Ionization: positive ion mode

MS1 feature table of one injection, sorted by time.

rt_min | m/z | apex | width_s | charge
0.87 | 349.985 | 5.3e3 | 4 | -
0.88 | 230.187 | 5.7e3 | 3 | -
0.89 | 230.184 | 5.6e3 | 3 | -
0.89 | 249.152 | 5.6e3 | 6 | -
0.90 | 137.047 | 2.1e4 | 6 | -
0.90 | 189.522 | 5.8e3 | 2 | -
0.90 | 236.070 | 1.5e4 | 5 | -
0.90 | 322.079 | 8.7e3 | 4 | -
0.90 | 360.023 | 8.3e3 | 5 | -
0.92 | 189.007 | 2.5e4 | 3 | -
0.92 | 322.075 | 9.4e3 | 3 | -
0.92 | 344.059 | 8.6e3 | 3 | -
0.92 | 173.029 | 6.1e3 | 3 | -
0.92 | 272.960 | 6.1e3 | 3 | -
0.92 | 132.102 | 3.1e4 | 3 | 1
0.92 | 216.053 | 2.9e4 | 3 | 1
0.93 | 86.097 | 3.4e4 | 3 | 1
0.94 | 248.149 | 4.6e4 | 6 | -
0.95 | 255.942 | 5.8e3 | 5 | -
0.96 | 236.070 | 1.9e4 | 5 | -
0.96 | 236.073 | 2.0e4 | 3 | -
0.96 | 118.122 | 5.3e3 | 4 | -
0.97 | 176.038 | 2.2e4 | 3 | 1
0.99 | 385.127 | 1.4e4 | 6 | -
1.00 | 470.184 | 1.6e4 | 3 | -
1.00 | 200.076 | 9.6e3 | 4 | -
1.00 | 454.217 | 6.8e3 | 3 | -
1.00 | 86.097 | 5.1e4 | 3 | 1
1.00 | 432.238 | 2.6e4 | 3 | 1
1.00 | 301.144 | 2.6e4 | 3 | 1
1.00 | 347.149 | 2.3e4 | 3 | -
1.00 | 319.154 | 1.9e4 | 3 | -
1.00 | 399.111 | 1.3e4 | 3 | 1
1.00 | 300.006 | 9.2e3 | 4 | -
1.00 | 364.137 | 8.7e3 | 3 | 1
1.00 | 275.090 | 6.8e3 | 4 | -
1.01 | 268.020 | 6.3e3 | 3 | -
1.01 | 651.103 | 6.7e3 | 5 | 1
1.02 | 213.983 | 5.6e4 | 2 | -
1.02 | 316.052 | 4.2e4 | 2 | -
1.02 | 88.951 | 3.3e4 | 2 | -
1.02 | 350.831 | 1.1e4 | 2 | -
1.02 | 91.052 | 9.6e3 | 2 | -
1.02 | 280.093 | 9.1e3 | 2 | -
1.03 | 327.055 | 7.0e3 | 7 | -
1.03 | 170.066 | 6.4e3 | 6 | 2
1.03 | 613.158 | 1.9e4 | 5 | -
1.04 | 308.084 | 1.4e4 | 4 | 2
1.04 | 484.115 | 1.1e4 | 4 | 1
1.05 | 326.059 | 3.4e4 | 6 | 2
1.10 | 189.007 | 7.8e3 | 3 | -
1.12 | 257.979 | 5.9e3 | 3 | -
1.16 | 236.070 | 2.5e4 | 5 | -
1.16 | 195.963 | 5.9e3 | 4 | -
1.18 | 276.143 | 8.6e3 | 5 | 1
1.19 | 255.945 | 8.6e3 | 13 | -
1.20 | 236.073 | 2.8e4 | 6 | -
1.20 | 185.023 | 5.9e3 | 14 | -
1.22 | 236.070 | 2.6e4 | 3 | -
1.22 | 158.962 | 8.3e3 | 29 | -
1.23 | 130.967 | 1.6e4 | 81 | -
1.23 | 159.969 | 1.1e4 | 54 | -
1.26 | 290.086 | 3.6e4 | 5 | 1
1.26 | 195.965 | 5.8e3 | 4 | -
1.28 | 348.069 | 1.4e4 | 5 | -
1.28 | 165.046 | 7.6e3 | 4 | -
1.30 | 218.145 | 2.2e4 | 4 | -
1.30 | 195.962 | 5.8e3 | 37 | -
1.31 | 110.008 | 3.2e4 | 71 | -
1.34 | 257.975 | 6.9e3 | 15 | -
1.35 | 220.023 | 6.4e3 | 20 | -
1.38 | 158.028 | 3.0e4 | 53 | -
1.38 | 257.975 | 7.2e3 | 2 | -
1.39 | 236.073 | 3.0e4 | 12 | -
1.40 | 255.942 | 8.4e3 | 14 | -
1.41 | 257.979 | 7.4e3 | 3 | -
1.45 | 308.046 | 1.1e4 | 8 | -
1.45 | 322.054 | 9.3e3 | 7 | -
1.46 | 135.030 | 9.2e3 | 5 | -
1.46 | 306.081 | 3.3e4 | 6 | -
1.47 | 574.161 | 2.7e4 | 4 | 1
1.47 | 153.058 | 1.0e4 | 5 | -
1.47 | 309.043 | 7.5e3 | 8 | -
1.47 | 368.053 | 6.2e3 | 3 | -
1.47 | 220.999 | 3.8e4 | 5 | -
1.47 | 284.099 | 2.9e4 | 5 | -
1.47 | 371.051 | 1.7e4 | 5 | 1
1.47 | 119.035 | 1.5e4 | 5 | -
1.47 | 429.067 | 7.1e3 | 6 | 1
1.47 | 368.049 | 5.6e3 | 6 | -
1.48 | 559.392 | 2.0e4 | 3 | 1
1.48 | 159.027 | 2.0e4 | 6 | -
1.48 | 370.031 | 7.9e3 | 5 | -
1.48 | 412.078 | 7.9e3 | 6 | 1
1.48 | 621.119 | 6.3e3 | 3 | 1
1.48 | 388.040 | 6.2e3 | 6 | -
1.48 | 337.062 | 6.0e3 | 5 | 1
1.48 | 353.041 | 5.7e4 | 5 | 1
1.48 | 193.003 | 9.7e3 | 5 | -
1.48 | 229.152 | 8.7e3 | 5 | -
1.48 | 154.022 | 7.5e3 | 6 | 2
1.48 | 482.997 | 6.6e3 | 5 | 1
1.48 | 638.108 | 6.1e3 | 4 | 1
1.48 | 621.124 | 5.7e3 | 3 | 1
1.48 | 222.040 | 5.4e3 | 4 | -
1.49 | 292.073 | 4.0e4 | 6 | 1
1.49 | 269.086 | 1.0e4 | 4 | -
1.49 | 205.020 | 5.5e3 | 5 | -
1.52 | 279.092 | 5.7e4 | 1 | -
1.52 | 241.978 | 4.1e4 | 2 | -
1.52 | 316.053 | 3.7e4 | 1 | -
1.52 | 88.951 | 2.9e4 | 2 | -
1.52 | 141.000 | 2.5e4 | 1 | -
1.52 | 285.099 | 1.9e4 | 2 | -
1.52 | 77.037 | 1.8e4 | 1 | -
1.52 | 188.917 | 1.5e4 | 3 | -
1.52 | 163.026 | 1.4e4 | 1 | -
1.52 | 100.111 | 1.3e4 | 2 | -
1.52 | 318.874 | 1.3e4 | 3 | -
1.52 | 194.153 | 1.3e4 | 16 | -
1.52 | 350.831 | 1.1e4 | 1 | -
1.52 | 231.907 | 1.1e4 | 50 | -
1.52 | 368.842 | 7.5e3 | 2 | -
1.52 | 375.191 | 6.6e3 | 2 | -
1.58 | 255.942 | 8.3e3 | 8 | -
1.59 | 257.975 | 7.1e3 | 13 | -
1.68 | 158.962 | 7.8e3 | 11 | -
1.71 | 273.955 | 1.4e4 | 53 | -
1.72 | 236.073 | 2.8e4 | 16 | -
1.72 | 290.945 | 9.7e3 | 42 | -
1.72 | 215.092 | 7.6e3 | 85 | -
1.72 | 128.019 | 2.5e4 | 53 | -
1.73 | 203.034 | 9.8e3 | 50 | -
1.74 | 118.122 | 1.1e4 | 23 | 1
1.74 | 220.023 | 7.8e3 | 12 | -
1.74 | 162.007 | 5.3e3 | 51 | -
1.75 | 187.056 | 6.6e3 | 52 | -
1.76 | 79.018 | 9.3e3 | 51 | -
1.76 | 257.975 | 7.8e3 | 8 | -
1.76 | 262.163 | 5.6e3 | 3 | -
1.77 | 134.117 | 1.4e4 | 7 | -
1.77 | 293.073 | 8.5e3 | 4 | -
1.77 | 137.047 | 3.6e4 | 4 | -
1.77 | 160.987 | 1.7e4 | 52 | -
1.77 | 255.942 | 8.8e3 | 3 | -
1.78 | 159.027 | 9.6e3 | 3 | -
1.78 | 188.067 | 4.8e4 | 3 | -
1.80 | 232.930 | 6.0e3 | 2 | -
1.81 | 185.023 | 7.2e3 | 25 | -
1.81 | 255.945 | 9.5e3 | 8 | -
1.82 | 412.254 | 7.2e3 | 3 | 1
1.82 | 297.110 | 6.0e3 | 3 | -
1.83 | 209.091 | 1.2e4 | 3 | 1
1.83 | 246.206 | 8.4e3 | 3 | -
1.83 | 257.979 | 6.7e3 | 3 | -
1.83 | 136.074 | 6.1e3 | 2 | -
1.83 | 174.053 | 5.8e3 | 4 | -
1.84 | 192.067 | 2.2e4 | 3 | 1
1.84 | 146.060 | 1.1e4 | 3 | -
1.85 | 255.942 | 9.5e3 | 8 | -
1.85 | 299.154 | 1.1e4 | 3 | -
1.85 | 167.013 | 1.0e4 | 24 | -
1.85 | 321.108 | 5.5e3 | 2 | 2
1.86 | 351.167 | 8.4e3 | 2 | 2
1.87 | 668.034 | 8.2e3 | 3 | -
1.87 | 346.034 | 2.9e4 | 2 | 2
1.87 | 630.083 | 2.3e4 | 2 | 1
1.87 | 542.067 | 2.1e4 | 2 | 1
1.87 | 355.041 | 2.1e4 | 2 | -
1.87 | 327.060 | 1.8e4 | 2 | 2
1.87 | 136.062 | 1.6e4 | 2 | -
1.87 | 653.109 | 1.6e4 | 2 | 1
1.87 | 334.519 | 1.0e4 | 2 | -
1.87 | 338.050 | 7.4e3 | 2 | 2
1.87 | 388.011 | 6.8e3 | 2 | -
1.88 | 112.050 | 2.5e4 | 2 | -
1.88 | 354.029 | 1.6e4 | 3 | 2
1.88 | 397.019 | 5.6e3 | 2 | -
1.88 | 152.056 | 3.8e4 | 2 | -
1.88 | 153.041 | 2.6e4 | 2 | -
1.88 | 354.034 | 2.0e4 | 3 | 2
1.88 | 307.063 | 1.3e4 | 2 | -
1.88 | 556.002 | 7.2e3 | 3 | -
1.89 | 669.105 | 1.8e4 | 2 | 1
1.89 | 479.580 | 1.5e4 | 2 | 2
1.89 | 310.176 | 1.1e4 | 7 | 1
1.89 | 498.554 | 8.8e3 | 2 | 2
1.89 | 716.397 | 5.4e3 | 2 | -
1.90 | 263.068 | 1.6e4 | 3 | 1
1.90 | 636.759 | 5.7e3 | 3 | -
1.90 | 254.161 | 5.6e3 | 2 | -
1.90 | 204.035 | 1.5e4 | 3 | -
1.90 | 302.001 | 1.4e4 | 3 | -
1.90 | 234.059 | 1.1e4 | 2 | -
1.90 | 654.095 | 1.1e4 | 3 | 1
1.90 | 453.065 | 8.8e3 | 2 | -
1.90 | 245.061 | 7.4e3 | 3 | -
1.90 | 388.087 | 5.6e3 | 1 | -
1.91 | 369.114 | 5.1e4 | 2 | 1
1.91 | 149.060 | 4.2e4 | 3 | 1
1.91 | 102.047 | 3.8e4 | 2 | -
1.91 | 91.054 | 3.1e4 | 3 | 1
1.91 | 119.072 | 2.6e4 | 3 | -
1.91 | 93.070 | 2.0e4 | 3 | 1
1.91 | 131.049 | 2.0e4 | 2 | 1
1.91 | 77.039 | 1.8e4 | 3 | 1
1.91 | 267.029 | 1.7e4 | 3 | 1
1.91 | 572.138 | 1.7e4 | 2 | -
1.91 | 188.068 | 1.2e4 | 3 | -
1.91 | 117.056 | 9.2e3 | 2 | -
1.91 | 391.094 | 9.0e3 | 2 | -
1.91 | 210.051 | 5.6e3 | 3 | -
1.91 | 247.128 | 8.4e3 | 2 | -
1.92 | 550.117 | 9.2e3 | 2 | 1
1.92 | 439.598 | 7.7e3 | 2 | -
1.92 | 294.537 | 5.7e3 | 2 | -
1.92 | 279.096 | 9.8e3 | 2 | -
1.93 | 306.053 | 1.7e4 | 2 | -
1.93 | 573.142 | 1.4e4 | 2 | 1
1.93 | 589.140 | 1.4e4 | 2 | 1
1.93 | 462.104 | 1.1e4 | 2 | -
1.93 | 367.151 | 3.5e4 | 2 | 1
1.94 | 336.069 | 3.5e4 | 2 | 1
1.94 | 617.206 | 2.1e4 | 1 | -
1.94 | 244.165 | 9.8e3 | 2 | -
1.94 | 357.248 | 7.1e3 | 3 | 1
1.94 | 440.093 | 6.7e3 | 2 | 2
1.94 | 472.282 | 6.3e3 | 2 | 2
1.96 | 240.102 | 1.9e4 | 2 | -
1.96 | 165.044 | 6.5e3 | 3 | -
1.96 | 134.117 | 5.9e3 | 125 | -
1.97 | 250.093 | 3.6e4 | 2 | 1
1.97 | 136.061 | 1.5e4 | 2 | -
1.97 | 342.165 | 1.2e4 | 2 | -
1.97 | 262.083 | 6.8e3 | 2 | -
1.97 | 263.596 | 2.0e4 | 2 | 2
1.97 | 574.129 | 1.9e4 | 2 | 1
1.97 | 306.542 | 9.4e3 | 2 | 2
1.98 | 305.086 | 2.6e4 | 2 | 1
1.98 | 310.128 | 8.9e3 | 3 | 1
1.98 | 236.073 | 8.8e3 | 4 | -
1.98 | 328.695 | 5.5e3 | 2 | 2
1.98 | 590.124 | 5.4e3 | 2 | -
1.99 | 509.217 | 1.3e4 | 2 | 2
1.99 | 487.237 | 8.8e3 | 2 | 2
1.99 | 408.221 | 7.2e3 | 2 | 2
1.99 | 137.045 | 7.1e3 | 3 | -
1.99 | 282.119 | 6.4e3 | 1 | -
2.01 | 365.209 | 2.0e4 | 2 | 3
2.01 | 546.807 | 6.4e3 | 2 | -
2.01 | 257.975 | 6.3e3 | 9 | -
2.01 | 381.699 | 8.0e3 | 2 | -
2.02 | 241.978 | 4.5e4 | 2 | -
2.02 | 316.052 | 3.3e4 | 2 | 1
2.02 | 88.951 | 3.0e4 | 1 | -
2.02 | 198.939 | 2.0e4 | 1 | -
2.02 | 188.918 | 1.6e4 | 2 | -
2.02 | 318.877 | 1.5e4 | 2 | -
2.02 | 231.907 | 1.1e4 | 54 | -
2.02 | 100.110 | 8.8e3 | 1 | -
2.02 | 259.988 | 8.6e3 | 2 | -
2.02 | 290.945 | 7.9e3 | 66 | -
2.03 | 185.023 | 7.5e3 | 19 | -
2.03 | 326.150 | 7.3e3 | 2 | -
2.03 | 430.231 | 6.0e3 | 2 | 1
2.04 | 427.225 | 3.1e4 | 2 | 2
2.04 | 315.678 | 2.0e4 | 2 | 2
2.04 | 348.103 | 7.0e3 | 2 | -
2.04 | 407.688 | 5.4e3 | 2 | 2
2.05 | 247.128 | 9.6e3 | 1 | -
2.06 | 472.239 | 2.0e4 | 2 | 1
2.06 | 236.070 | 8.0e3 | 5 | -
2.06 | 311.124 | 6.4e3 | 2 | 1
2.07 | 295.128 | 1.2e4 | 2 | -
2.07 | 358.694 | 7.2e3 | 2 | 2
2.07 | 154.989 | 6.3e3 | 134 | -
2.08 | 360.204 | 8.4e3 | 3 | -
2.08 | 202.012 | 5.3e3 | 11 | -
2.09 | 427.141 | 1.5e4 | 2 | 1
2.09 | 118.122 | 6.6e3 | 21 | -
2.09 | 232.927 | 6.0e3 | 8 | -
2.09 | 70.012 | 6.0e3 | 113 | -
2.11 | 220.117 | 4.1e4 | 2 | -
2.11 | 195.122 | 1.3e4 | 2 | -
2.11 | 138.541 | 6.1e3 | 2 | -
2.13 | 334.112 | 1.6e4 | 2 | -
2.13 | 180.088 | 8.2e3 | 2 | -
2.14 | 385.115 | 1.1e4 | 3 | -
2.15 | 406.203 | 6.4e3 | 2 | -
2.15 | 247.128 | 3.2e4 | 2 | -
2.15 | 347.850 | 1.3e4 | 2 | 3
2.15 | 201.123 | 8.0e3 | 3 | -
2.15 | 424.195 | 7.9e3 | 3 | 2
2.15 | 450.263 | 6.5e3 | 1 | 2
2.15 | 229.118 | 5.6e3 | 2 | -
2.16 | 257.975 | 6.2e3 | 15 | -
2.17 | 236.070 | 6.5e3 | 4 | -
2.18 | 128.019 | 1.6e4 | 114 | -
2.18 | 315.043 | 1.4e4 | 2 | -
2.18 | 275.104 | 7.8e3 | 2 | -
2.18 | 317.044 | 7.2e3 | 2 | 1
2.18 | 243.133 | 6.2e3 | 2 | -
2.18 | 390.209 | 5.6e3 | 3 | -
2.18 | 506.663 | 5.3e3 | 2 | -
2.18 | 506.466 | 5.5e3 | 2 | -
2.19 | 408.881 | 1.4e4 | 2 | 3
2.19 | 289.153 | 6.5e3 | 2 | -
2.19 | 232.930 | 5.6e3 | 2 | -
2.20 | 207.110 | 1.5e4 | 2 | -
2.22 | 334.160 | 1.7e4 | 2 | 1
2.22 | 337.130 | 8.9e3 | 2 | 1
2.22 | 417.244 | 5.7e4 | 2 | 1
2.22 | 446.262 | 9.3e3 | 2 | 1
2.22 | 593.326 | 7.9e3 | 2 | -
2.23 | 373.199 | 5.6e3 | 2 | -
2.23 | 517.260 | 3.0e4 | 2 | 1
2.23 | 384.185 | 2.1e4 | 2 | 2
2.23 | 729.411 | 1.4e4 | 2 | 1
2.23 | 630.344 | 1.0e4 | 2 | 1
2.23 | 430.702 | 9.9e3 | 2 | 2
2.23 | 356.208 | 8.1e3 | 3 | -
2.23 | 472.756 | 7.8e3 | 2 | -
2.23 | 213.159 | 5.5e3 | 2 | -
2.24 | 302.197 | 4.5e4 | 2 | 1
2.24 | 485.357 | 1.2e4 | 2 | -
2.24 | 518.260 | 5.8e3 | 3 | -
2.24 | 588.786 | 5.7e3 | 2 | 2
2.24 | 610.764 | 5.7e3 | 2 | -
2.25 | 621.759 | 1.2e4 | 2 | 2
2.26 | 185.020 | 1.1e4 | 6 | -
2.26 | 236.070 | 5.9e3 | 17 | -
2.26 | 532.284 | 5.8e3 | 2 | -
2.26 | 391.228 | 2.3e4 | 2 | 1
2.26 | 226.037 | 6.3e3 | 2 | -
2.27 | 296.134 | 9.6e3 | 2 | -
2.27 | 266.648 | 7.5e3 | 2 | -
2.27 | 318.174 | 1.1e4 | 2 | 3
2.28 | 476.760 | 1.5e4 | 2 | 2
2.28 | 477.256 | 7.2e3 | 2 | 2
2.28 | 181.072 | 7.3e3 | 2 | -
2.29 | 219.053 | 7.9e3 | 1 | -
2.29 | 500.922 | 6.3e3 | 3 | 3
2.29 | 340.684 | 1.2e4 | 3 | -
2.29 | 157.082 | 1.0e4 | 3 | -
2.30 | 239.149 | 2.1e4 | 2 | -
2.30 | 255.944 | 1.2e4 | 22 | -
2.30 | 136.062 | 1.0e4 | 3 | -
2.30 | 277.103 | 8.5e3 | 2 | -
2.30 | 446.263 | 6.8e3 | 8 | 1
2.30 | 298.097 | 2.7e4 | 3 | 1
2.31 | 375.186 | 9.1e3 | 2 | -
2.31 | 341.184 | 9.0e3 | 3 | -
2.31 | 142.976 | 2.7e4 | 24 | -
2.32 | 569.318 | 5.7e3 | 2 | -
2.33 | 148.112 | 1.4e4 | 2 | -
2.33 | 348.175 | 9.9e3 | 2 | 1
2.33 | 276.177 | 6.0e3 | 2 | -
2.33 | 485.359 | 5.1e4 | 2 | 1
2.33 | 229.155 | 1.6e4 | 4 | -
2.33 | 306.039 | 1.2e4 | 2 | -
2.33 | 346.219 | 1.2e4 | 2 | -
2.33 | 243.685 | 8.6e3 | 2 | -
2.33 | 284.071 | 8.3e3 | 2 | -
2.34 | 159.092 | 4.7e4 | 2 | -
2.34 | 188.318 | 4.6e4 | 2 | -
2.34 | 143.071 | 4.5e4 | 1 | -
2.34 | 117.058 | 4.2e4 | 2 | -
2.34 | 132.081 | 3.8e4 | 2 | 1
2.34 | 115.054 | 3.6e4 | 2 | -
2.34 | 289.049 | 2.8e4 | 2 | -
2.34 | 142.065 | 2.7e4 | 2 | -
2.34 | 227.078 | 2.4e4 | 2 | -
2.34 | 130.064 | 2.2e4 | 2 | 1
2.34 | 229.152 | 1.8e4 | 4 | -
2.34 | 243.044 | 1.5e4 | 2 | -
2.34 | 160.076 | 1.1e4 | 2 | -
2.34 | 622.078 | 1.0e4 | 2 | 2
2.34 | 447.134 | 9.8e3 | 2 | -
2.34 | 178.133 | 8.9e3 | 2 | -
2.34 | 373.000 | 8.8e3 | 3 | 1
2.34 | 284.068 | 8.7e3 | 2 | -
2.34 | 498.064 | 6.9e3 | 2 | -
2.34 | 341.011 | 6.4e3 | 2 | -
2.34 | 91.054 | 6.3e3 | 2 | -
2.34 | 622.329 | 1.3e4 | 2 | 1
2.34 | 497.863 | 6.0e3 | 3 | -
2.34 | 498.267 | 5.5e3 | 3 | -
2.35 | 590.315 | 1.1e4 | 3 | -
2.35 | 416.246 | 8.5e3 | 2 | 1
2.35 | 567.086 | 7.8e3 | 2 | -
2.35 | 366.186 | 5.9e3 | 2 | 3
2.36 | 566.898 | 1.0e4 | 3 | -
2.36 | 708.111 | 8.7e3 | 2 | 2
2.36 | 590.060 | 7.2e3 | 3 | 2
2.36 | 566.689 | 6.1e3 | 3 | -
2.37 | 708.361 | 1.3e4 | 2 | -
2.37 | 566.889 | 8.0e3 | 2 | -
2.37 | 734.301 | 2.4e4 | 2 | 1
2.37 | 386.628 | 2.4e4 | 2 | 2
2.37 | 221.172 | 6.3e3 | 2 | -
